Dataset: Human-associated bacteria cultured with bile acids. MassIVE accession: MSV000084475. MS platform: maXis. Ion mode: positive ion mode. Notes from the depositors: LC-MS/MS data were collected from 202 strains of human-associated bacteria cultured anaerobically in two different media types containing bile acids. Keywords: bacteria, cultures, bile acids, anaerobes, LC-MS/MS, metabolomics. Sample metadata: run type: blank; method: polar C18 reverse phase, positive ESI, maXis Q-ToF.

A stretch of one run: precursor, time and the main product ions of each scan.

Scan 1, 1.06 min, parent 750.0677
115.011 63
129.053 999
227.954 56
317.886 100
376.786 53
408.156 70
434.796 67
490.816 56
530.839 102
572.803 67
578.976 125
582.025 70
584.723 63
728.878 49
744.604 72

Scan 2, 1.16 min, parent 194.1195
80.997 44
84.961 53
87.045 44
103.053 72
105.933 69
107.049 525
109.054 54
118.944 54
128.940 90
132.960 93
134.940 59
135.044 999
136.054 31
137.093 37
155.023 67
186.936 54
194.121 31

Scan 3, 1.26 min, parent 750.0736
129.052 999
134.074 96
135.005 114
281.904 143
362.855 130
406.037 143
413.026 88
435.995 109
438.727 180
602.024 120
608.767 91
609.672 99
623.784 86
645.013 109
705.977 117
707.000 169
717.956 99
729.941 224

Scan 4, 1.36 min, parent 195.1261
79.056 52
105.068 74
107.049 437
116.929 61
121.062 79
134.917 59
135.045 999
135.939 58
137.905 67
138.950 50
145.019 65
153.064 50
154.075 121
155.900 36
162.073 70
165.992 94
174.977 40

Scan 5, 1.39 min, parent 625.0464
393.971 31
413.976 24
415.971 22
455.990 25
475.992 40
477.989 54
540.005 143
541.007 23
558.015 37
622.029 999
623.031 210

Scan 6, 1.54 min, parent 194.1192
84.955 95
105.072 92
107.049 546
108.991 97
109.055 77
117.939 51
123.026 90
135.044 999
136.929 84
137.106 77
140.954 86
145.908 92
147.004 88
154.072 57
163.080 90
166.086 81
179.039 132
194.118 372

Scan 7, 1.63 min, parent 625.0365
393.971 29
415.973 21
455.987 38
475.994 34
477.990 51
540.006 154
541.017 22
558.014 68
622.029 999
623.032 218

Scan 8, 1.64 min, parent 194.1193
84.961 69
91.057 80
106.037 92
107.051 999
107.962 80
108.052 188
109.010 72
113.938 72
118.918 90
135.044 825
136.047 78
152.927 61
152.956 78
168.924 82
171.006 53
186.938 108
188.951 78
194.121 151

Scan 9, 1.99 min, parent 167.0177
78.046 79
82.934 79
84.961 999
88.954 35
95.014 49
96.079 56
102.971 46
116.966 30
120.084 143
122.095 55
126.963 51
127.997 51
133.017 115
133.065 52
133.980 56
140.958 65

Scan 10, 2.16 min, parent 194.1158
84.937 47
99.004 77
100.945 63
107.049 401
108.053 288
110.059 59
117.032 70
123.972 64
134.920 56
135.044 999
136.051 50
136.930 64
137.048 60
146.998 76
152.996 49
169.073 63
190.982 87
194.119 144

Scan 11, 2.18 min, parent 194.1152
79.058 63
81.071 41
92.934 42
107.049 832
110.069 53
116.947 39
117.069 43
118.041 56
123.966 34
132.923 44
134.080 46
135.044 999
136.046 127
148.065 43
160.914 49
184.969 42
194.115 115

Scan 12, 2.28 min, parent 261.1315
83.976 89
88.953 71
95.010 87
102.968 62
105.029 71
109.068 62
110.072 69
119.062 85
120.935 78
137.079 105
163.025 85
164.925 102
179.144 71
205.081 77
221.115 89
225.934 62
240.095 71
261.131 999

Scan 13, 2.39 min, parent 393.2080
115.053 95
119.972 71
149.024 151
188.924 139
234.095 81
240.184 85
267.224 113
276.992 93
280.960 71
281.171 81
282.922 75
286.090 135
295.188 117
318.942 97
326.969 85
377.176 105
386.980 73
393.206 999

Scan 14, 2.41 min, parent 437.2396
147.079 118
178.992 104
185.103 111
186.123 102
202.890 97
213.003 93
241.126 106
247.876 102
261.077 108
285.183 108
321.035 93
326.146 118
327.151 108
335.089 136
337.064 113
354.030 90
414.168 104
437.235 999

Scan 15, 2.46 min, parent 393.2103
110.073 126
149.030 107
152.071 89
171.032 67
181.042 79
214.090 96
242.119 71
246.129 84
246.982 99
271.933 67
280.099 85
294.923 68
315.005 71
328.138 73
329.088 67
333.139 76
355.071 71
393.209 999

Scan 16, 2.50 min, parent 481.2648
102.093 149
112.043 130
115.960 105
131.082 112
136.076 252
137.004 105
161.133 103
181.096 122
229.050 117
235.115 112
243.062 137
309.243 130
440.188 142
446.064 166
459.060 127
478.280 127
479.173 122
481.261 999

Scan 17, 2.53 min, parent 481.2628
85.040 32
86.098 37
119.065 34
120.084 48
129.100 42
139.054 36
140.065 44
183.147 41
192.107 32
199.130 33
261.114 36
426.126 36
433.174 37
434.974 37
445.222 49
453.747 34
474.209 43
481.262 999

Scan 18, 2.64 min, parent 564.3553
116.966 822
130.106 741
137.020 758
187.059 774
226.112 725
243.132 999
255.076 774
257.114 902
263.082 790
284.127 774
384.905 902
385.172 983
385.196 822
394.716 806
441.227 838
445.845 902
446.955 854
507.292 822

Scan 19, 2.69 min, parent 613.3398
84.080 24
86.097 29
102.051 21
120.083 22
178.114 25
193.034 31
194.042 23
219.153 25
260.081 23
275.137 23
285.838 21
302.167 25
312.691 21
357.703 31
364.693 21
420.253 24
543.295 23
613.342 999

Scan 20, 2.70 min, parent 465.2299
137.027 132
140.988 116
145.017 130
175.038 108
209.083 106
215.052 132
235.145 122
247.090 116
263.097 143
290.963 148
310.180 119
323.253 127
336.921 130
377.183 130
393.396 111
411.104 135
419.234 127
465.235 999

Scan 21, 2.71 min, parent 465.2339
86.060 191
103.074 118
136.872 116
149.010 109
155.120 116
156.103 125
235.048 118
236.109 114
254.071 116
271.074 134
277.140 143
289.078 134
295.097 121
298.006 114
447.834 121
458.959 114
462.184 150
465.232 999

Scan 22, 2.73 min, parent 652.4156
131.073 612
182.112 887
224.162 637
273.118 624
274.119 699
327.152 999
358.166 624
364.729 799
391.743 662
415.196 649
418.238 724
421.339 637
435.185 774
458.893 737
553.685 699
611.295 774
618.339 649
649.447 724

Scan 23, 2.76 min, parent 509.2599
140.071 95
140.986 62
184.023 70
184.965 67
197.013 74
209.117 71
217.053 74
227.176 74
246.930 59
252.934 71
293.071 73
307.035 64
308.170 92
310.069 57
314.878 64
383.677 62
404.175 85
509.256 999

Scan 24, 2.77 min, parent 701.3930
82.038 80
84.041 80
86.097 127
89.063 68
129.097 66
144.092 63
291.117 63
337.235 62
366.124 85
390.741 65
428.209 62
439.132 62
571.325 66
600.227 61
608.286 61
644.009 117
658.280 61
701.400 999

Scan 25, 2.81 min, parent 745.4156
90.976 84
98.069 75
217.034 107
230.164 79
237.998 84
273.079 87
367.123 82
378.223 94
381.198 95
398.148 107
405.213 82
495.982 89
590.025 77
702.305 75
711.047 84
724.272 82
741.391 107
745.421 999

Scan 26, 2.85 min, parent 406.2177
105.034 110
107.010 112
161.065 134
201.042 117
203.058 100
253.177 125
259.034 103
273.098 105
279.114 110
297.884 130
302.903 115
327.248 117
339.001 105
347.095 110
351.222 130
383.836 127
388.218 147
406.217 999

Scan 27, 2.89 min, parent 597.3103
86.095 95
99.992 93
125.026 122
133.083 83
161.013 99
181.040 109
181.135 113
202.086 103
224.991 95
258.009 124
298.061 83
338.230 115
354.869 85
368.109 118
388.201 79
400.708 101
496.175 101
597.307 999

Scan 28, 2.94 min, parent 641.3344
81.070 137
86.096 111
114.098 126
131.049 114
139.073 126
204.107 124
220.187 142
262.958 114
266.986 162
278.096 114
305.137 170
376.991 131
429.253 124
475.269 116
480.033 116
484.214 114
545.131 121
641.338 999

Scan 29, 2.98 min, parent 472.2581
89.060 458
97.065 195
102.068 263
128.014 326
180.954 258
208.159 247
265.155 252
312.183 268
319.054 231
323.152 263
328.122 231
336.883 205
357.147 237
372.437 216
383.098 200
419.185 200
453.009 258
472.256 999

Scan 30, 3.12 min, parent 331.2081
91.056 97
93.070 102
100.114 120
136.078 112
139.133 120
182.168 128
218.870 118
222.875 97
227.048 115
228.047 115
241.969 143
245.178 107
249.104 105
253.010 148
254.115 128
257.242 112
285.102 123
331.207 999

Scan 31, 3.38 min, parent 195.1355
105.058 60
107.048 291
108.052 102
116.997 61
118.946 54
134.943 181
135.044 999
136.045 101
141.140 91
152.111 95
152.994 78
154.067 102
171.046 91
185.047 61

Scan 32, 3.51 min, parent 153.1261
80.050 749
85.953 570
99.091 350
105.071 999
106.918 300
108.082 450
115.946 340
125.110 410
126.111 340

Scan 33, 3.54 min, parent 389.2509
97.103 130
144.994 90
149.021 302
171.069 92
181.091 100
202.046 100
212.169 140
214.070 97
217.073 100
224.124 100
247.063 102
284.924 90
289.001 110
295.202 157
310.920 90
383.175 180
387.238 107
389.249 999

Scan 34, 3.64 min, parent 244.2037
78.996 353
88.072 617
102.094 872
106.088 362
112.027 441
114.950 323
120.082 617
145.061 392
156.138 411
195.064 323
202.210 323
204.921 539
205.041 382
221.021 480
226.222 548
228.232 999
231.086 441
242.194 343

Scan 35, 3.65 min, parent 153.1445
81.073 640
82.071 897
83.049 602
84.961 999
90.949 435
96.082 333
98.978 461
106.065 577
108.077 384
109.098 512
123.088 615
136.026 743
138.115 615

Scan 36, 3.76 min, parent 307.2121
121.015 667
122.016 101
123.011 88
137.009 764
141.027 95
143.003 81
144.966 153
153.004 667
155.020 619
171.015 999
172.015 254
173.010 115
205.111 103
223.122 212
239.105 156
256.081 82
259.256 95
261.137 82

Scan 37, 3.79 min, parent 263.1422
97.993 262
106.999 221
116.006 532
124.003 390
125.011 374
132.023 218
137.010 232
138.990 202
154.007 210
156.998 279
158.053 999
167.058 636
172.993 191
175.003 243
191.092 371
200.100 720
212.086 175
255.096 292

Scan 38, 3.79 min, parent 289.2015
75.028 49
102.977 41
121.013 870
123.011 40
137.010 999
138.007 43
138.072 43
139.004 68
139.025 123
141.026 46
153.005 434
155.019 264
171.014 815
172.014 67
173.013 42
189.022 42
206.971 44
223.117 70

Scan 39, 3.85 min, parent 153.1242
79.052 258
91.055 749
93.070 319
96.081 999
103.058 474
105.071 362
106.071 258
111.091 293
123.046 388
124.064 603
125.099 327
128.016 362
134.979 422
137.068 431

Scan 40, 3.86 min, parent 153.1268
79.052 372
82.064 558
91.053 450
96.081 999
109.009 500
111.090 343
115.946 480
118.950 646
125.110 343
133.079 343
151.048 353

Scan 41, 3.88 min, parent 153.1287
82.066 666
84.961 666
87.061 565
91.053 666
95.007 709
95.086 622
96.081 999
98.087 681
105.076 506
109.008 478
118.053 506
125.108 550
127.087 420
136.927 492

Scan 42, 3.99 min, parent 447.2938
89.060 159
129.072 105
140.067 113
140.986 149
149.937 131
195.928 103
207.065 146
213.042 151
223.098 185
266.170 126
271.109 139
284.995 141
308.962 126
311.152 110
311.663 162
328.892 108
390.107 159
447.294 999

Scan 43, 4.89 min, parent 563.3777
115.072 132
135.119 158
247.128 125
278.965 96
300.949 101
304.876 96
319.040 105
322.677 105
332.823 98
338.270 96
350.177 101
350.976 115
374.068 103
408.340 117
469.235 108
534.658 103
535.105 96
563.380 999

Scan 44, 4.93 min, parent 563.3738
99.989 541
109.101 486
115.960 513
128.982 638
161.013 500
171.009 596
177.043 583
203.970 513
226.950 999
237.021 666
270.303 638
280.911 596
304.861 638
318.177 736
321.170 666
362.879 569
413.272 500
427.186 555

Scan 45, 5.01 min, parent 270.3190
81.070 77
83.084 73
95.082 84
99.045 84
101.005 75
128.030 95
133.017 92
144.926 81
170.041 82
186.222 999
191.139 88
200.016 125
221.039 126
222.138 108
227.055 119
245.091 92
250.193 90
270.315 97

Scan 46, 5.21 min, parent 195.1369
98.985 115
100.940 119
107.049 612
119.944 41
135.045 999
136.047 146
136.932 61
137.174 44
141.025 72
150.969 56
154.965 57
170.023 76

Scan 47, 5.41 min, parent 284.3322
79.052 131
97.099 93
102.124 93
117.960 77
137.056 106
161.015 84
161.136 82
164.019 68
177.086 72
180.170 75
186.221 999
197.158 104
198.225 91
202.951 63
212.149 136
227.046 95
235.051 79
254.900 143

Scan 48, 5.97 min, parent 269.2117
80.945 214
123.079 184
123.120 303
147.046 219
154.971 259
158.191 278
158.931 219
160.999 348
179.012 214
184.211 204
186.222 999
209.196 224
213.057 234
214.140 184
222.138 572
255.118 189
260.090 403
262.060 189

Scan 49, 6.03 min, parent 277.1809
86.097 122
96.999 203
99.046 86
99.988 99
116.974 94
119.046 219
119.949 114
120.050 86
124.019 137
147.046 999
149.058 102
165.055 211
188.966 180
191.084 86
193.101 97
203.107 285
209.877 125
248.902 92

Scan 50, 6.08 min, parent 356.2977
77.005 434
78.985 577
87.024 273
95.084 195
96.995 521
97.049 183
99.025 253
101.043 514
103.023 290
113.041 370
115.058 999
119.052 354
123.050 221
129.073 237
133.069 265
147.084 307
149.062 330
151.075 285

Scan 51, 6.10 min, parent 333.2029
78.987 68
93.069 94
111.077 98
137.133 126
149.060 120
154.950 70
181.103 72
219.029 82
221.040 78
240.271 80
265.067 142
275.125 92
281.178 70
288.169 106
298.019 118
317.086 96
331.215 124
333.206 999

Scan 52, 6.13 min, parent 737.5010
78.985 98
83.022 112
117.961 96
260.131 121
329.058 103
338.990 100
353.158 121
371.238 93
437.198 147
454.353 96
465.117 117
600.884 110
615.015 93
628.621 96
656.987 93
662.132 84
691.528 91
737.503 999

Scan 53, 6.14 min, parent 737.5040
76.934 87
137.066 111
145.930 68
184.069 257
185.085 78
264.279 89
267.267 92
287.164 82
407.202 135
437.197 82
506.334 76
537.310 83
644.029 78
651.956 70
672.985 82
691.521 71
735.476 115
737.504 999

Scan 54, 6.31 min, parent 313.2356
81.069 188
83.087 111
95.077 108
96.092 131
98.976 102
110.072 79
111.044 111
119.087 77
121.956 86
137.133 86
141.091 79
189.909 97
197.125 99
205.040 68
209.117 90
225.042 90
269.187 86
313.238 999

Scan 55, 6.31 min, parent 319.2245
97.070 139
106.089 88
113.057 63
165.050 113
203.156 55
212.145 76
249.001 57
250.175 50
255.213 69
257.135 88
261.109 67
263.033 97
266.204 101
301.148 162
303.151 136
317.192 59
319.224 999

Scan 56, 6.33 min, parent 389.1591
91.054 178
92.059 56
211.024 397
212.025 73
229.034 421
230.037 90
247.045 999
248.049 210
249.046 145
269.048 82
287.053 341
288.056 176
289.064 66
305.066 337
306.070 98
323.078 470
324.077 133
325.076 59

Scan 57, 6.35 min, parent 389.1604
91.055 210
92.061 46
211.024 372
212.023 40
213.020 53
229.035 355
230.037 92
247.046 999
248.044 141
249.046 43
287.056 357
288.056 46
289.053 43
305.066 243
306.066 78
323.079 357
324.078 81
325.071 48

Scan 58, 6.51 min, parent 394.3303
115.964 169
123.117 122
133.101 107
140.001 119
149.024 131
160.022 110
170.014 100
184.027 117
189.000 114
221.939 110
223.098 198
238.096 119
249.185 131
307.074 114
343.076 145
374.305 102
392.324 191
394.331 999

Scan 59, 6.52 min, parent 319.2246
85.101 107
93.070 77
95.051 79
119.081 77
135.112 47
149.023 79
149.057 98
175.150 102
196.976 66
205.084 70
227.040 96
257.153 105
258.933 64
277.216 105
317.159 87
317.212 158
319.229 999

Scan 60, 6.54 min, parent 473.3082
100.075 20
142.113 29
161.919 29
200.955 21
227.203 52
256.234 20
263.075 25
321.159 23
340.997 23
351.201 24
371.250 20
388.204 23
404.151 21
415.304 78
416.303 34
438.231 20
471.324 47
473.310 999

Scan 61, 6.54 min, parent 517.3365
104.108 28
208.916 26
231.035 33
242.904 26
250.111 31
272.219 28
311.123 24
314.282 34
362.266 61
363.165 25
370.770 31
459.326 125
460.346 27
461.252 26
496.358 40
514.408 29
515.361 31
517.341 999

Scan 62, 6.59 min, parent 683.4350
95.088 33
121.104 26
123.048 31
141.093 21
171.182 20
193.036 18
205.132 19
237.164 20
239.231 20
279.167 22
345.239 19
352.257 52
401.234 22
536.324 18
597.331 20
619.891 18
680.548 23
683.435 999

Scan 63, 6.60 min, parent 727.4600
165.090 78
197.077 67
199.036 64
211.024 132
269.134 61
278.229 55
301.137 62
317.205 83
336.217 59
382.000 59
391.263 67
414.239 70
441.322 81
453.829 56
456.196 59
461.193 65
725.478 80
727.462 999

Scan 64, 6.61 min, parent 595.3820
98.035 21
140.078 20
150.092 15
156.078 28
249.185 21
259.114 15
275.174 19
298.025 17
311.287 21
331.175 18
359.155 17
361.155 19
409.113 25
476.882 16
502.139 17
523.296 16
592.407 35
595.381 999

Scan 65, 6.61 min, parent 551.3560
111.045 25
119.056 23
131.058 22
201.167 32
207.142 24
215.085 43
221.127 23
228.151 22
240.043 25
298.335 32
319.232 39
334.276 22
355.075 24
383.195 28
419.129 22
549.358 25
549.487 24
551.355 999

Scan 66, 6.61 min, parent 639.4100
95.087 40
109.063 36
135.043 38
153.053 30
174.972 36
312.294 38
337.238 29
405.012 29
499.195 35
523.422 34
574.410 33
579.180 34
633.820 31
636.432 40
637.108 158
637.440 31
637.551 60
639.408 999

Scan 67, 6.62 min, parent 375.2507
147.012 74
148.953 99
156.074 106
159.963 81
168.056 65
195.174 65
249.113 92
252.235 70
310.137 72
317.215 83
335.162 117
373.243 50
373.365 92
375.252 999

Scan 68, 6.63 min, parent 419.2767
80.951 62
121.092 75
122.073 46
142.062 52
149.024 48
172.990 55
194.958 60
207.100 58
221.065 68
235.135 44
245.146 45
278.179 54
349.194 54
373.183 51
376.324 49
404.274 45
417.296 85
419.276 999

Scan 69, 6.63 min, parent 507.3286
135.078 44
142.933 52
145.106 50
212.238 49
214.089 54
216.951 44
230.114 43
234.934 46
242.071 48
259.127 49
273.113 47
301.086 45
397.321 64
429.304 43
440.235 46
505.283 83
505.328 43
507.327 999

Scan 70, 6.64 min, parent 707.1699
184.072 31
185.078 41
213.143 36
295.219 69
299.066 36
312.995 35
317.206 175
318.211 30
319.227 30
361.176 40
363.030 31
393.306 44
415.198 34
435.338 34
445.266 31
705.482 34
705.570 43
707.172 999

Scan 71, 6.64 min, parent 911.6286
240.826 32
247.091 37
279.193 34
281.106 41
283.270 36
312.129 33
317.199 35
351.290 41
361.160 35
533.315 35
546.369 35
585.118 39
637.356 36
817.008 39
908.884 34
909.597 35
909.786 37
911.631 999

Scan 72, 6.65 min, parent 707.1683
145.017 27
167.055 22
184.080 21
251.966 21
300.066 24
301.058 25
317.207 73
356.069 22
357.083 27
359.067 21
362.036 21
377.242 20
383.226 24
403.316 26
413.262 23
559.422 20
705.649 23
707.171 999

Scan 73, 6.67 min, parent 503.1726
97.099 86
104.070 71
122.030 71
125.036 91
138.986 96
184.886 125
239.115 87
239.975 99
283.263 410
302.241 82
311.291 147
347.222 73
437.209 198
500.421 99
501.243 82
501.341 142
501.370 130
503.172 999

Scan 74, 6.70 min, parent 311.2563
97.103 132
105.047 73
145.106 68
167.990 57
168.866 52
170.035 41
200.859 57
218.871 48
264.192 57
290.321 65
296.293 44
309.126 57
311.254 999
